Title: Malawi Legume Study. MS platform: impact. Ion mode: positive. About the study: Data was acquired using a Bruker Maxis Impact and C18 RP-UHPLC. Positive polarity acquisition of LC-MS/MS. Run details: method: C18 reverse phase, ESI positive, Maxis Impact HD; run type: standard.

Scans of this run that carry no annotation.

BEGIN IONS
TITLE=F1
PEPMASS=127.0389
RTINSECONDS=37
127.039 999
84.957 194
102.970 144
113.018 105
92.011 84
99.045 73
108.041 68
83.082 55
END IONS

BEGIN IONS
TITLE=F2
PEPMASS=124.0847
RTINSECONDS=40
124.087 999
109.029 115
104.033 97
111.995 88
81.069 79
108.958 53
END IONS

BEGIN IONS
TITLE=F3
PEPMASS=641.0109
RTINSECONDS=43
641.004 999
602.031 605
597.024 333
265.027 324
596.323 315
366.146 280
204.963 263
477.941 245
582.136 228
228.972 219
323.029 219
339.230 219
351.357 219
458.931 219
582.031 219
488.963 210
376.767 202
262.111 193
318.959 193
334.963 193
365.125 193
333.927 184
347.979 184
560.383 184
299.012 166
376.946 166
602.989 166
167.086 158
326.899 158
468.900 158
535.090 158
398.873 149
472.848 140
637.201 140
END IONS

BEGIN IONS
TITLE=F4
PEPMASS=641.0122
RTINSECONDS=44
602.016 999
641.008 867
629.917 588
226.115 529
424.933 485
394.193 470
638.002 455
343.962 441
435.909 441
280.946 426
308.112 411
237.062 397
543.077 382
479.980 353
550.532 323
329.949 309
394.940 309
339.214 294
439.970 294
519.968 294
361.782 279
389.888 279
395.036 279
525.861 279
611.318 279
491.011 264
541.993 264
495.347 250
493.995 235
540.004 235
581.079 235
END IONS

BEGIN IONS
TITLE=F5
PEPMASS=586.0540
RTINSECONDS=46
586.052 999
558.002 104
201.991 99
349.972 93
314.953 82
421.011 77
475.964 77
227.931 74
257.983 68
285.948 66
288.959 66
437.206 66
449.501 63
455.009 63
224.958 60
331.946 60
392.921 60
413.971 60
210.917 57
244.926 57
248.916 57
282.884 57
306.953 57
557.930 57
182.968 52
183.951 52
263.039 52
269.938 52
208.060 49
455.993 49
212.908 47
235.997 47
279.962 47
332.897 47
414.889 47
429.924 47
END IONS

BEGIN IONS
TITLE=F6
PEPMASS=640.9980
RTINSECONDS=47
641.005 999
331.228 379
374.961 319
602.008 319
499.976 258
229.075 241
373.212 233
428.770 233
447.869 233
292.834 224
399.972 224
567.030 224
84.959 215
622.039 207
360.026 190
458.753 190
472.804 181
574.198 181
245.942 172
426.923 172
245.901 164
562.019 164
371.966 155
543.369 146
610.914 146
600.075 138
END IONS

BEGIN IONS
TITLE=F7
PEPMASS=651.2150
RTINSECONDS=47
337.105 999
338.112 198
622.035 103
275.981 88
334.994 78
593.933 68
379.329 51
489.083 51
412.912 49
550.764 49
337.044 46
491.056 46
292.985 44
384.857 44
403.078 42
408.893 42
311.915 39
END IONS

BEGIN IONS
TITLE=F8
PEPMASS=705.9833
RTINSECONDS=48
644.009 999
705.977 273
643.953 181
645.011 135
602.026 108
622.029 79
412.114 77
432.900 75
89.110 71
478.944 71
446.968 67
582.012 62
402.876 58
558.488 58
439.119 56
576.932 56
643.910 54
458.793 52
525.383 50
82.943 48
587.140 48
486.925 46
685.985 46
84.077 44
453.965 44
491.937 44
527.897 44
641.008 44
703.986 44
630.880 42
171.946 40
362.949 40
396.946 40
510.737 40
535.173 40
554.853 40
END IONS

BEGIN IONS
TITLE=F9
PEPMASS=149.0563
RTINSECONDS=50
149.058 999
105.031 249
106.038 108
129.983 103
138.019 95
89.062 88
126.015 65
113.962 63
132.000 55
84.960 50
112.077 45
END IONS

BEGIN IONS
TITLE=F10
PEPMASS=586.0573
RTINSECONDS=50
586.056 999
558.015 313
228.067 143
285.948 127
557.957 123
460.506 97
470.806 97
531.899 93
518.303 83
477.146 80
557.912 80
314.951 77
329.955 73
296.881 70
321.941 70
456.077 70
509.916 70
583.291 70
291.904 67
351.969 67
522.935 67
228.013 63
309.949 63
541.002 63
197.010 60
208.961 60
267.945 60
410.010 60
495.998 60
272.934 57
366.728 57
367.689 57
475.988 57
554.043 57
536.004 53
580.929 53
END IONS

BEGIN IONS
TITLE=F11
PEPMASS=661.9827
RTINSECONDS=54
622.032 999
659.998 469
540.001 247
244.926 137
661.992 134
312.180 113
641.173 104
405.054 100
177.013 97
413.977 94
329.942 91
307.806 88
404.741 88
641.501 88
146.967 85
164.951 85
290.981 85
372.951 85
308.946 82
339.882 82
341.930 82
247.929 79
602.022 79
659.842 79
320.920 76
278.137 73
355.212 73
599.537 73
339.227 70
391.991 70
263.948 67
394.113 67
444.154 67
492.994 67
280.821 64
281.874 64
END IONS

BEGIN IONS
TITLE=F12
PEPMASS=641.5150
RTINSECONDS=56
602.015 999
582.018 535
243.950 416
365.131 381
638.953 369
143.002 345
289.059 345
417.020 345
498.936 345
278.902 333
456.773 321
248.066 309
373.962 297
219.013 285
339.826 285
464.497 285
523.076 274
575.415 262
518.000 250
603.030 250
435.976 238
498.854 238
492.297 226
508.932 226
628.692 226
473.982 214
308.966 202
322.896 202
599.407 202
380.970 190
520.896 190
522.979 190
601.797 190
END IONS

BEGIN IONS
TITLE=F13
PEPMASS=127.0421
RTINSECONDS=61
127.038 999
84.960 521
102.967 172
109.028 67
108.046 65
100.075 41
120.982 37
112.971 34
85.047 32
END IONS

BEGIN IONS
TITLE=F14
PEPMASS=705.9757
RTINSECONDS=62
644.013 999
705.978 218
645.012 186
646.021 55
602.034 52
582.014 49
397.485 43
541.935 36
109.028 35
622.032 34
230.936 33
254.061 33
503.353 32
641.259 32
652.013 32
168.976 30
393.958 30
521.259 30
325.838 28
535.095 28
643.849 28
510.817 27
395.972 26
274.931 25
579.435 25
173.959 24
514.916 24
517.990 24
597.955 24
620.912 24
84.911 23
271.923 23
403.819 23
442.148 23
538.220 23
570.872 23
END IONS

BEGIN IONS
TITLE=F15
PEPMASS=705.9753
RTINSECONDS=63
644.006 999
705.984 304
602.019 204
645.017 140
669.985 75
376.933 72
456.991 70
89.113 68
459.474 64
486.190 59
622.042 57
546.807 52
341.247 50
399.954 50
404.911 50
451.003 50
585.429 50
559.012 48
368.020 46
445.844 46
496.971 46
641.512 46
296.911 44
452.773 44
451.240 42
332.925 40
387.270 40
412.964 40
582.020 40
470.967 39
235.008 37
601.815 37
604.985 35
643.856 33
646.009 33
393.980 31
END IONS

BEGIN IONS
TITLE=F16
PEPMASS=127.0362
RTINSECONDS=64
127.038 999
84.959 518
98.068 89
84.943 86
111.077 77
102.971 70
85.037 64
103.974 64
110.059 61
109.023 58
END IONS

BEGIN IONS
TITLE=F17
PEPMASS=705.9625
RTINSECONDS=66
644.010 999
705.971 179
645.008 108
602.023 89
622.039 62
643.875 48
582.085 43
84.080 42
84.906 41
416.023 41
505.134 41
641.001 38
641.515 38
367.954 37
292.927 36
411.939 36
516.529 36
398.029 34
447.376 34
135.001 33
425.104 33
421.821 32
486.850 32
517.994 32
390.950 31
520.870 31
650.786 31
267.069 29
163.951 28
229.959 28
300.952 28
374.930 28
630.955 25
260.942 24
337.102 24
343.005 24
END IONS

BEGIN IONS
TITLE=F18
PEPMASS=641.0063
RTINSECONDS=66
602.024 999
641.000 646
297.003 330
574.806 248
246.925 225
454.935 195
373.081 188
588.285 188
267.058 180
243.940 173
337.100 173
290.934 165
400.999 158
504.035 158
536.987 158
536.869 150
350.412 143
393.964 143
611.987 143
284.983 135
405.119 135
170.054 128
225.082 128
414.955 128
437.994 128
561.915 128
622.034 128
308.939 120
322.872 120
355.954 120
365.162 120
521.981 120
594.956 120
END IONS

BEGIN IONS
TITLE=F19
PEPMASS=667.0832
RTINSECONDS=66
622.026 999
623.033 134
540.002 102
331.955 62
289.944 52
245.942 46
413.977 42
269.934 41
455.989 41
168.004 34
415.971 33
243.941 32
621.922 31
329.957 27
393.962 27
477.995 27
247.929 26
558.019 25
624.042 24
273.002 23
352.942 23
475.994 23
488.730 22
298.909 22
334.932 22
350.938 22
351.964 22
621.208 22
328.975 21
182.968 20
265.920 20
496.498 20
603.928 20
END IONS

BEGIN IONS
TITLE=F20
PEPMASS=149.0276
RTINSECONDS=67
105.032 999
132.000 298
98.986 212
103.006 212
131.976 185
121.062 165
87.040 159
122.013 139
END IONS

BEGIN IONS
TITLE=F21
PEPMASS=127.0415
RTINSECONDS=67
127.039 999
84.960 490
102.968 110
105.030 110
124.038 93
110.059 71
END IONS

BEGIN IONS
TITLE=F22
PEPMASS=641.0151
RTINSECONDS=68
602.024 999
562.357 585
622.021 556
162.021 471
403.812 400
461.914 385
553.966 385
283.067 371
249.118 357
467.741 357
523.245 357
354.399 342
388.181 342
90.976 328
303.968 328
497.220 314
282.026 300
301.209 300
390.883 300
298.051 285
387.011 285
547.998 285
552.811 285
619.001 285
582.005 271
268.982 257
327.951 257
361.167 257
457.972 257
392.843 243
550.924 243
633.864 243
288.918 228
293.016 228
459.982 228
END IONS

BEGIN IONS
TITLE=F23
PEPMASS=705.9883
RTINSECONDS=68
644.009 999
705.978 412
643.964 175
602.033 154
611.729 80
687.017 80
470.982 75
589.135 75
628.270 70
333.957 68
645.147 65
643.917 61
372.008 59
622.017 56
491.904 54
588.993 54
687.614 54
254.921 51
645.026 51
437.414 49
477.995 49
611.888 49
616.829 49
432.854 47
194.965 42
270.988 42
316.985 42
321.022 42
349.962 42
515.866 42
517.886 42
644.982 42
226.948 40
309.953 40
453.757 40
470.953 40
END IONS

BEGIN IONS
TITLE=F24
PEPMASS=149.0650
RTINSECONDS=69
105.032 999
104.008 912
121.099 500
130.008 478
85.946 456
106.040 391
127.003 391
130.085 391
132.006 347
END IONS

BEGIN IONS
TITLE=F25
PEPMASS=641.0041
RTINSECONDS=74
641.005 999
602.034 722
582.020 405
622.032 344
340.005 257
562.012 257
215.006 223
477.988 223
422.013 209
172.967 203
245.934 203
518.012 203
617.958 203
635.751 203
311.670 189
185.025 169
503.122 169
194.978 162
123.994 149
203.951 149
310.961 135
329.936 135
395.969 128
525.759 128
540.910 128
604.025 128
620.120 128
391.078 122
519.997 122
559.954 122
621.991 122
637.545 122
380.910 115
458.903 115
614.019 108
END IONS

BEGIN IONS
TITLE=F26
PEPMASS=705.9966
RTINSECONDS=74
644.006 999
622.028 225
622.080 154
602.020 148
331.895 94
617.081 94
168.980 90
551.810 90
376.230 87
475.168 87
330.012 84
582.022 84
631.031 80
645.024 80
646.026 77
386.899 74
547.958 74
453.993 70
588.751 70
311.894 67
615.754 67
678.998 67
413.161 64
228.963 60
624.048 60
637.940 60
533.080 57
346.789 54
415.946 54
416.802 54
432.961 54
596.715 54
END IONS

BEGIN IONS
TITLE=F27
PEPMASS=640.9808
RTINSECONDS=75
311.948 999
315.890 734
602.025 673
360.917 612
270.933 591
316.962 591
366.130 571
289.953 551
245.920 530
254.934 530
307.918 510
473.100 510
538.958 490
597.952 490
546.007 449
287.953 428
309.949 428
406.837 428
500.836 428
542.005 428
177.016 388
393.966 388
448.871 388
518.819 388
562.014 388
597.989 388
297.101 367
247.930 347
280.988 347
371.957 347
447.928 347
530.916 347
537.997 347
455.976 326
456.984 326
559.200 326
END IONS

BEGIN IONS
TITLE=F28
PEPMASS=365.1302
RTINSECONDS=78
133.106 999
303.933 891
100.122 864
83.020 783
161.083 783
124.993 729
316.989 675
168.040 621
149.023 594
178.023 594
205.991 567
256.977 513
346.915 513
340.232 486
341.087 486
214.952 432
261.107 432
349.237 432
END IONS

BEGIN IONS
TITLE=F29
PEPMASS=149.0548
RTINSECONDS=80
105.033 999
97.001 284
79.038 276
131.075 244
117.024 235
122.020 227
129.976 211
106.029 179
130.028 138
END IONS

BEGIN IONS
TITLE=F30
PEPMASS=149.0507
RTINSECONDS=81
105.032 999
122.017 604
132.001 523
79.001 488
125.021 372
95.052 314
121.041 267
84.958 232
END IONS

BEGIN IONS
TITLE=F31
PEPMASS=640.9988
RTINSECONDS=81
641.008 999
602.025 625
541.993 237
484.965 223
332.883 216
487.885 216
570.730 216
215.060 194
531.473 194
279.022 187
638.062 180
375.894 172
432.808 172
266.932 165
414.956 165
526.803 165
564.904 165
290.919 158
313.051 158
537.794 158
288.858 151
341.968 151
459.061 151
572.010 151
220.939 144
565.177 144
272.939 137
329.956 137
344.764 137
443.795 137
252.932 129
540.998 129
352.020 122
391.935 122
439.970 122
454.989 122
END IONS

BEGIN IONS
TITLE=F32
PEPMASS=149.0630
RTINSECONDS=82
105.033 999
132.003 270
95.051 220
124.974 207
132.031 182
121.036 151
122.017 144
131.986 126
106.037 119
88.993 107
END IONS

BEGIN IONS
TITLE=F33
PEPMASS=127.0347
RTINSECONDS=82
127.038 999
84.959 379
102.969 141
100.941 44
81.065 42
END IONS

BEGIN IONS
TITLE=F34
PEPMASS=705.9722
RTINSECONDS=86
644.011 999
705.976 732
622.054 135
602.023 113
192.887 87
645.020 79
643.931 75
479.839 70
574.979 70
603.036 70
641.024 70
645.058 70
644.946 67
617.769 60
86.099 58
576.883 55
558.254 51
435.994 46
621.985 46
653.194 46
590.368 43
603.001 43
623.038 43
648.161 43
533.967 41
643.899 41
657.886 41
685.957 41
285.951 39
581.110 39
602.887 39
END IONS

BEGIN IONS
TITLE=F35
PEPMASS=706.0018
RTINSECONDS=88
644.008 999
697.975 162
392.101 117
393.975 102
311.942 96
622.046 96
587.589 93
602.019 93
645.009 90
246.917 84
509.599 84
702.909 84
429.087 81
492.862 81
236.977 75
265.966 75
248.922 72
308.893 72
566.347 72
459.051 69
690.015 69
696.760 69
493.750 66
582.907 60
352.016 57
433.945 57
667.867 57
203.057 54
594.828 54
621.942 54
343.204 51
347.328 51
585.956 51
595.928 51
416.902 48
520.859 48
END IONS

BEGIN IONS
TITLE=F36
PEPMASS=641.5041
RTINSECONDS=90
602.022 999
641.507 986
271.931 733
243.935 613
281.982 573
381.083 573
439.375 533
455.972 480
324.916 373
378.870 373
579.975 373
467.062 346
309.948 333
391.073 333
603.020 320
373.965 306
473.967 306
505.777 306
622.011 306
205.013 280
228.912 280
235.133 280
371.972 280
472.987 280
564.530 280
597.008 280
311.920 266
335.191 253
337.112 253
400.860 253
338.102 240
548.927 240
213.912 226
299.044 226
311.985 226
430.868 226
END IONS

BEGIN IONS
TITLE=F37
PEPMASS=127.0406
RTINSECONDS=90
127.040 999
84.961 393
86.963 60
109.028 38
END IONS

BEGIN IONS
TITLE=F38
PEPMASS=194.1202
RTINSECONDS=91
194.117 999
171.110 101
147.990 92
149.057 80
135.043 71
175.071 71
177.099 71
165.022 68
126.964 65
165.003 55
188.965 52
END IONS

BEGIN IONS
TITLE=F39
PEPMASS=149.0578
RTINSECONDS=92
149.061 999
105.035 236
105.020 176
98.934 83
122.025 60
132.003 60
138.068 60
137.015 50
130.027 41
END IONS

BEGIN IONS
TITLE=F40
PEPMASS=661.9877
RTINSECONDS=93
622.027 999
659.985 260
558.009 191
331.951 97
227.926 89
393.978 87
568.980 84
659.940 81
373.957 79
540.004 79
621.906 76
204.981 73
436.003 73
640.995 73
245.932 68
190.970 66
477.975 66
300.686 63
330.023 63
207.986 60
217.866 60
564.874 60
484.402 58
290.002 55
309.960 55
311.951 55
224.978 52
244.923 52
236.982 50
312.913 50
344.889 50
248.918 47
274.928 47
457.980 47
639.003 47
652.859 47
END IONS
